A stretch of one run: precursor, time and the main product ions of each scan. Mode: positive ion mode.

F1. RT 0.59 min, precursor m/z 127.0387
Dominant (60-100%): 127.0397
Major (25-60%): 84.9605
Minor (5-25%): 102.9677
Trace (0-5%): 116.8493; 120.9782

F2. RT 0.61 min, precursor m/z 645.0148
Dominant (60-100%): 645.0106
Major (25-60%): 478.3783; 222.9182; 471.5347; 519.8043; 415.2522; 458.8272; 532.0171
Minor (5-25%): 518.3191; 554.8852; 624.7701; 483.4235; 544.4280; 83.0220; 446.7744; 448.8547; 460.8740; 466.8135; 266.9806; 331.1843; 365.1391; 472.2242

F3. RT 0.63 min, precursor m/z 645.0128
Dominant (60-100%): 573.9998; 363.0465; 645.0151; 406.8454; 508.0229; 503.4551; 568.9764; 185.9680; 521.3037; 544.4462; 291.8265; 461.4867; 604.8293
Major (25-60%): 416.9296; 560.3701; 605.8778; 539.5995; 562.2637; 508.2728; 580.9160; 315.1349; 591.4095

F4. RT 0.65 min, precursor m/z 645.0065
Dominant (60-100%): 482.5481; 372.8983; 564.7582; 434.0775; 606.4905; 566.8353; 399.9165; 467.3638; 498.7992; 437.9579; 518.0308; 567.7804; 495.9319
Major (25-60%): 309.9099; 337.1875; 448.2855; 486.1038; 498.0581; 264.9444; 323.2256; 553.0405; 507.5684

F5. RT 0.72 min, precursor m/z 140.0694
Dominant (60-100%): 140.0696
Minor (5-25%): 126.9694; 114.0882; 135.9756; 126.0468; 116.9951; 116.9642

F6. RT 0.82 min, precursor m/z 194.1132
Dominant (60-100%): 153.0885; 135.0541; 188.9199; 124.9683; 177.0287; 163.0175; 174.9891
Major (25-60%): 175.9673; 176.0863; 184.0278; 152.9650; 98.9861; 148.9788

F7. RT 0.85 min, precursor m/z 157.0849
Dominant (60-100%): 157.0837
Major (25-60%): 125.0017
Minor (5-25%): 116.9775; 106.9933; 114.0507; 138.0326; 153.9568; 84.9602; 134.9857; 140.1135; 153.0170; 113.9585
Trace (0-5%): 74.9282; 151.9778; 110.1030; 111.9684; 152.9957; 152.9578

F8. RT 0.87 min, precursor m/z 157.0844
Dominant (60-100%): 157.0850
Major (25-60%): 125.0005
Minor (5-25%): 134.0369; 135.9462; 106.9963; 142.0379; 116.0719; 145.9859; 99.0578; 154.0299; 124.9751; 139.0333

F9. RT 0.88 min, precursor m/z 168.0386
Dominant (60-100%): 84.9609
Major (25-60%): 162.0083
Minor (5-25%): 143.9950; 126.0554; 120.9781; 125.9866; 143.1324; 154.9941; 109.0080; 149.9517; 157.0454; 102.9687; 125.0993; 162.9824; 105.0318; 163.0167

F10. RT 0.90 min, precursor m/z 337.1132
Dominant (60-100%): 310.9315; 224.9377; 335.2163; 116.0130; 270.9423; 291.0150; 237.9908; 196.9962; 237.0282
Major (25-60%): 331.2261; 255.0204; 149.0114; 140.9988; 262.1548; 291.1236; 308.1387; 333.7833

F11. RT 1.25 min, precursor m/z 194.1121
Dominant (60-100%): 194.1157
Minor (5-25%): 135.0431; 107.0704; 190.0235; 191.9420; 134.0440; 166.1179; 183.0017; 131.0415; 171.9574; 183.0619; 148.1080
Trace (0-5%): 170.9744

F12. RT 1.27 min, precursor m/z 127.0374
Dominant (60-100%): 127.0389
Major (25-60%): 84.9596
Minor (5-25%): 102.9712; 100.0274
Trace (0-5%): 117.0144

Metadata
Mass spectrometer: impact
Run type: standard
Method: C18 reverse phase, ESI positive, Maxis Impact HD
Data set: Malawi Legume Study
